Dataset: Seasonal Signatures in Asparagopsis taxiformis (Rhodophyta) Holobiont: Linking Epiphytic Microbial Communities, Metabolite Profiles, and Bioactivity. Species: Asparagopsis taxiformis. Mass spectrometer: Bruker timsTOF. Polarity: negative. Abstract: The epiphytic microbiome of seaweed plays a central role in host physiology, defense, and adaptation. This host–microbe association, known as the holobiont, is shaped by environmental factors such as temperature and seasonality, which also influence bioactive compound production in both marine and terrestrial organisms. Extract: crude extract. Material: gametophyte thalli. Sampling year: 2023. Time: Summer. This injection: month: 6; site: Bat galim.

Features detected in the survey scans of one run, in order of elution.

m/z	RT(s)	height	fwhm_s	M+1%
631.4924	654	1.3e3	9	-
977.6421	656	2.3e3	24	-
725.4400	656	2.2e3	7	-
669.4109	656	2.1e3	20	-
964.6316	656	1.8e3	9	-
833.5233	658	3.2e3	7	-
611.3843	658	2.4e3	49	-
320.9991	658	2.2e3	7	-
664.5894	658	2.1e3	29	-
717.5763	658	1.9e3	22	-
724.5023	658	1.8e3	29	73
287.2235	658	1.5e3	96	-
288.7792	660	3.5e3	39	-
515.2823	660	3.5e3	33	-
537.3944	660	3.4e3	30	49
647.3071	660	3.2e3	23	-
553.3124	660	2.9e3	48	-
501.4169	660	2.8e3	58	47
253.0936	660	2.5e3	55	-
678.6043	660	2.5e3	43	63
631.2900	660	2.0e3	71	-
715.4228	660	2.0e3	13	-
773.6336	660	1.8e3	42	-
129.0559	660	1.7e3	59	-
365.2661	660	1.7e3	12	-
720.0052	660	1.5e3	9	-
740.6413	660	1.5e3	17	-
325.1852	660	1.4e3	27	-
719.1619	660	1.4e3	11	-
605.4474	660	1.4e3	26	-
873.4591	660	1.4e3	11	-
753.5498	660	1.3e3	12	-
720.4928	660	1.3e3	9	-
556.3096	660	1.3e3	13	-
395.2437	661	3.4e3	8	-
121.0298	661	3.3e3	26	-
726.6260	661	3.1e3	36	45
127.0016	661	3.1e3	63	-
799.5574	661	3.0e3	27	-
539.3274	661	3.0e3	63	-
718.6054	661	2.9e3	27	-
737.4704	661	2.9e3	43	52
724.4572	661	2.8e3	77	55
738.2208	661	2.6e3	12	-
657.3354	661	2.5e3	40	51
845.6379	661	2.5e3	40	76
865.4663	661	2.4e3	24	-
585.3609	661	2.3e3	46	-
311.1180	661	2.2e3	62	-
740.2184	661	2.2e3	12	-
629.4929	661	2.1e3	26	-
867.4683	661	2.1e3	10	-
517.2838	661	2.0e3	59	-
719.1172	661	1.9e3	9	-
719.7811	661	1.8e3	9	-
704.9399	661	1.7e3	10	-
705.6901	661	1.7e3	9	-
618.2820	661	1.7e3	11	-
171.1031	661	1.7e3	69	-
705.5103	661	1.7e3	11	-
705.0382	661	1.6e3	7	-
680.3186	661	1.6e3	24	-
704.8688	661	1.6e3	9	-
343.2683	661	1.6e3	65	-
719.9204	661	1.6e3	7	-
704.8393	661	1.5e3	7	-
290.7762	661	1.5e3	25	-
425.1862	661	1.4e3	15	-
666.3039	661	1.4e3	20	-
697.4102	661	1.3e3	13	-
421.2822	661	1.3e3	15	-
680.6203	663	3.4e3	35	44
443.1423	663	2.7e3	68	-
452.0184	663	2.6e3	7	-
760.6211	663	2.6e3	58	-
765.5569	663	2.6e3	26	-
807.4834	663	2.6e3	15	-
299.0452	663	2.5e3	92	-
174.8413	663	2.5e3	69	-
779.5716	663	2.1e3	49	-
757.5266	663	2.1e3	28	-
755.4275	663	2.0e3	25	-
705.4770	663	2.0e3	13	-
813.5735	663	2.0e3	34	-
363.1855	663	2.0e3	86	-
421.1494	663	1.9e3	32	-
199.1707	663	1.9e3	62	-
144.9650	663	1.9e3	158	-
103.0038	663	1.8e3	40	-
722.3032	663	1.8e3	10	-
705.1307	663	1.7e3	9	-
839.5491	663	1.7e3	18	-
719.0781	663	1.6e3	9	-
705.1027	663	1.6e3	11	-
719.9545	663	1.5e3	9	-
706.6382	663	1.5e3	9	-
237.0987	663	1.5e3	39	-
477.3872	663	1.5e3	18	-
645.5141	663	1.3e3	45	-
115.0403	663	1.2e3	8	-
699.4102	663	1.2e3	13	-
759.6186	665	3.3e3	62	-
485.2715	665	3.1e3	30	-
710.2658	665	2.9e3	13	-
682.3344	665	2.6e3	9	-
383.3533	665	2.6e3	15	-
174.0776	665	2.4e3	27	-
633.2879	665	2.4e3	77	-
756.5309	665	2.3e3	20	-
100.9338	665	1.7e3	73	-
601.3550	665	1.6e3	16	-
871.4579	665	1.6e3	12	-
719.7212	665	1.4e3	13	-
511.2621	665	1.4e3	32	-
357.3201	667	3.2e3	36	-
555.3105	667	3.1e3	48	-
614.3593	667	2.6e3	29	60
479.3060	667	2.5e3	63	-
141.0173	667	2.4e3	57	-
536.3844	667	1.9e3	27	-
487.2692	667	1.7e3	38	-
800.5590	667	1.7e3	17	-
539.3914	667	1.6e3	15	-
816.5477	667	1.6e3	11	-
236.1059	667	1.3e3	12	-
746.3473	668	2.8e3	22	-
383.1754	668	2.2e3	98	-
874.7185	668	2.1e3	5	-
737.5272	668	1.7e3	14	-
680.4772	668	1.4e3	15	-
115.0764	668	1.4e3	5	-
332.7287	669	1.7e3	20	-
240.7926	671	3.1e3	5	-
815.5890	671	2.1e3	23	-
126.9222	671	1.8e3	14	-
919.4498	671	1.8e3	7	-
791.5393	671	1.5e3	11	-
557.2852	672	3.5e3	5	-
343.0211	672	3.4e3	5	-
559.2834	672	2.8e3	5	-
837.5375	672	2.4e3	20	72
851.5521	672	1.9e3	17	-
124.9246	672	1.7e3	7	-
171.1391	675	1.2e3	7	-
320.9989	677	2.6e3	12	-
302.9879	677	1.3e3	7	-
640.2905	679	2.8e3	12	-
519.3258	680	3.0e3	6	-
640.3027	687	3.0e3	9	-
476.2767	687	2.4e3	15	-
391.0224	687	1.5e3	6	-
496.2830	689	2.2e3	11	-
461.3641	692	2.1e3	8	-
973.5657	694	2.7e3	10	78
937.5901	695	2.6e3	14	67
234.9208	695	1.8e3	16	-
316.8897	700	2.3e3	13	-
156.9436	700	1.7e3	12	-
318.8858	701	3.3e3	11	-
298.8790	701	1.7e3	7	-
290.9042	701	1.5e3	8	-
180.9408	702	3.3e3	12	-
176.9496	702	3.3e3	19	-
378.8523	702	2.9e3	10	-
239.9118	702	2.6e3	14	-
174.9540	702	1.9e3	11	-
314.8945	702	1.7e3	13	-
382.8402	702	1.6e3	9	-
320.8814	702	1.5e3	7	-
374.8605	703	2.1e3	11	-
525.2118	703	1.4e3	8	-
134.8948	704	1.7e3	29	-
276.8755	704	1.6e3	9	-
100.9680	705	1.9e3	14	-
158.9388	705	1.6e3	13	-
184.8643	705	1.4e3	17	-
134.9733	706	2.2e3	83	-
180.9264	710	2.1e3	22	-
156.9553	710	1.2e3	15	-
116.9726	712	1.9e3	23	-
248.8956	712	1.6e3	18	-
458.8289	714	2.3e3	51	-
354.8605	716	1.9e3	16	-
120.9489	716	1.8e3	16	-
288.8887	718	1.8e3	14	-
188.9058	719	1.5e3	28	-
670.7600	720	1.3e3	6	-
114.9344	723	1.7e3	52	-
474.8484	725	1.7e3	45	-
661.7763	725	1.4e3	17	-
416.8999	726	3.3e3	36	-
930.6909	726	3.0e3	25	-
628.7723	726	2.9e3	33	-
562.8011	726	2.7e3	35	-
626.7906	726	1.8e3	29	-
331.8950	726	1.6e3	31	-
596.7871	726	1.6e3	34	-
414.8660	726	1.5e3	14	-
145.9711	726	1.5e3	21	-
774.7336	726	1.2e3	11	-
738.7589	727	2.5e3	23	-
679.7724	727	1.9e3	24	-
637.7788	727	1.7e3	18	-
573.8098	727	1.6e3	16	-
785.7368	727	1.5e3	12	-
768.7386	727	1.4e3	17	-
314.9015	727	1.4e3	14	-
450.8333	727	1.4e3	17	-
840.7007	728	2.3e3	28	-
335.9005	728	1.6e3	28	-
715.7568	728	1.4e3	13	-
362.8909	728	1.1e3	6	-
693.7649	729	2.4e3	21	-
791.7418	729	2.0e3	17	-
646.7881	729	1.8e3	24	-
593.8071	729	1.6e3	11	-
852.7162	729	1.5e3	14	-
668.7693	729	1.5e3	25	-
707.7660	729	1.2e3	5	-
832.7136	729	1.1e3	5	-
726.7501	730	3.0e3	21	-
734.7366	730	1.8e3	29	-
735.7537	730	1.4e3	17	-
340.8996	730	1.3e3	12	-
348.8888	730	1.3e3	30	-
946.6663	730	1.3e3	10	-
746.7474	731	2.1e3	20	-
428.8559	731	2.0e3	34	-
425.8491	731	2.0e3	45	-
662.7707	731	1.5e3	27	-
758.7538	731	1.4e3	21	-
779.7317	731	1.4e3	21	-
799.7291	731	1.1e3	8	-
310.9357	732	2.8e3	55	-
246.9433	732	2.3e3	30	-
381.8743	732	2.1e3	43	-
732.7552	732	1.9e3	22	-
567.8040	732	1.9e3	27	-
351.8916	732	1.8e3	30	-
526.8303	732	1.5e3	16	-
184.9683	732	1.4e3	35	-
361.8831	732	1.2e3	13	-
673.7685	733	2.9e3	25	-
771.7443	733	2.5e3	22	-
160.9496	733	2.0e3	42	-
178.9633	733	1.8e3	32	-
654.7872	733	1.6e3	14	-
372.8674	733	1.2e3	16	-
630.7841	733	1.1e3	6	-
270.9431	734	2.8e3	57	-
166.9576	734	2.4e3	36	-
482.8723	734	2.3e3	37	-
652.7901	734	2.1e3	30	-
142.9964	734	2.0e3	105	-
629.7889	734	1.8e3	29	-
601.8003	734	1.3e3	8	-
555.8101	734	1.1e3	9	-
522.8072	735	3.1e3	32	-
540.8210	735	2.5e3	40	-
470.8412	735	1.9e3	46	-
348.3891	735	1.8e3	16	-
534.8185	735	1.5e3	24	-
520.8271	735	1.3e3	16	-
368.3853	735	1.3e3	15	-
378.8842	735	1.3e3	15	-
401.3716	736	2.1e3	21	-
682.7713	736	1.7e3	17	-
450.8395	736	1.6e3	27	-
694.7624	736	1.5e3	21	-
303.9098	736	1.3e3	21	-
373.8857	737	2.3e3	42	-
670.7582	737	2.0e3	28	-
641.7799	737	1.9e3	27	-
478.8314	737	1.4e3	31	-
648.7704	738	1.5e3	19	-
690.7615	738	1.5e3	30	-
609.7912	738	1.5e3	27	-
442.8565	738	1.1e3	4	-
556.8017	739	2.0e3	43	-
638.7751	739	1.2e3	10	-
311.8939	741	2.3e3	25	-
402.8699	741	1.6e3	31	-
396.8623	741	1.5e3	26	-
523.8222	741	1.4e3	25	-
364.8764	742	2.3e3	69	-
204.9710	742	2.2e3	122	-
576.8063	742	1.6e3	28	-
176.8959	742	1.6e3	24	-
368.8852	743	1.9e3	51	-
328.8893	743	1.9e3	32	-
116.9600	743	1.3e3	24	-
564.7937	745	1.8e3	47	-
449.8451	745	1.5e3	14	-
385.8696	745	1.2e3	8	-
436.8428	746	2.2e3	60	-
370.8733	747	2.2e3	37	-
272.8840	747	2.1e3	61	-
646.7844	747	1.5e3	5	-
476.8373	748	1.3e3	21	-
397.8610	750	2.0e3	37	-
304.9019	751	1.3e3	24	-
446.8407	751	1.2e3	8	-
344.8784	754	1.5e3	35	-
330.8799	755	1.6e3	46	-
195.9064	757	2.1e3	68	-
224.9164	759	2.1e3	75	-
264.9088	761	2.2e3	80	-
246.9433	763	1.2e3	6	-
500.8161	767	1.4e3	35	-
458.8277	770	1.4e3	7	-
255.2335	774	1.4e3	4	-
718.3164	791	1.4e3	8	-
272.8846	792	1.5e3	6	-
201.0259	795	2.0e3	49	-
217.0036	803	3.0e3	55	-
118.9518	805	1.3e3	9	-
288.8877	807	2.9e3	68	-
458.8290	812	1.7e3	14	-
500.8158	813	2.4e3	47	-
417.8576	813	2.3e3	22	-
311.8928	813	1.8e3	26	-
470.8384	813	1.7e3	12	-
361.8688	813	1.7e3	16	-
425.8465	813	1.2e3	10	-
434.8471	814	2.5e3	73	-
456.8353	816	2.8e3	27	-
246.9306	816	2.0e3	82	-
450.8220	816	1.5e3	16	-
372.8625	816	1.2e3	7	-
344.8783	817	2.1e3	29	-
367.8830	817	2.1e3	30	-
416.9000	817	1.5e3	29	-
306.8979	817	1.5e3	41	-
291.8964	818	2.9e3	29	-
450.8395	818	1.6e3	16	-
506.8332	819	3.3e3	35	-
246.9429	819	1.4e3	12	-
299.0450	821	2.8e3	14	-
347.8872	821	2.0e3	29	-
262.9081	821	1.5e3	37	-
116.9508	821	1.1e3	9	-
310.9357	822	1.8e3	59	-
512.9812	823	2.1e3	6	-
407.0171	823	2.1e3	7	-
341.0452	823	1.6e3	6	-
461.1156	825	2.4e3	5	-
166.9576	825	2.3e3	48	-
355.1509	826	2.6e3	5	-
114.9343	826	1.5e3	21	-
612.7980	828	1.9e3	29	-
118.9520	829	2.1e3	24	-
417.8584	829	1.4e3	6	-
244.9063	830	3.3e3	47	-
246.9425	830	1.4e3	5	-
546.8263	830	1.4e3	23	-
450.8231	830	1.1e3	6	-
156.9435	831	1.8e3	9	-
157.1234	831	1.8e3	4	-
265.1483	836	3.1e3	5	-
328.1698	836	2.5e3	4	-
352.8638	838	2.5e3	44	-
244.8752	838	2.0e3	33	-
171.1394	840	2.4e3	7	-
138.9106	840	1.3e3	24	-
114.9343	841	1.4e3	16	-
305.2166	842	3.3e3	7	-
286.8913	843	2.0e3	44	-
325.1850	844	3.2e3	6	-
271.2283	845	1.5e3	5	-
172.8432	846	1.5e3	23	-
180.9267	847	1.7e3	26	-
248.8956	848	1.2e3	5	-
339.2007	849	2.3e3	4	-
473.2831	853	2.6e3	4	-
199.1708	858	3.4e3	6	-
443.1420	858	1.9e3	34	-
116.9726	859	1.5e3	38	-
489.2696	860	1.1e3	9	-
419.1525	861	2.0e3	23	-
429.2481	862	3.0e3	46	-
307.1959	862	1.5e3	30	-
240.0793	862	1.3e3	16	-
467.2319	863	2.5e3	31	-
469.2395	863	1.6e3	40	-
475.3877	863	1.4e3	22	-
465.2248	863	1.3e3	18	-
184.8637	864	1.4e3	6	-
390.3126	865	3.1e3	31	-
375.2942	865	2.0e3	28	-
343.2680	865	1.5e3	14	-
221.0675	865	1.4e3	47	-
116.9625	865	1.4e3	16	-
114.9341	865	1.3e3	29	-
180.9268	865	1.1e3	7	-
225.1864	866	3.1e3	5	-
510.3650	866	2.4e3	30	-
446.2426	866	1.5e3	14	-
587.3397	866	1.3e3	14	-
511.3608	868	2.8e3	28	-
519.3917	868	2.6e3	20	-
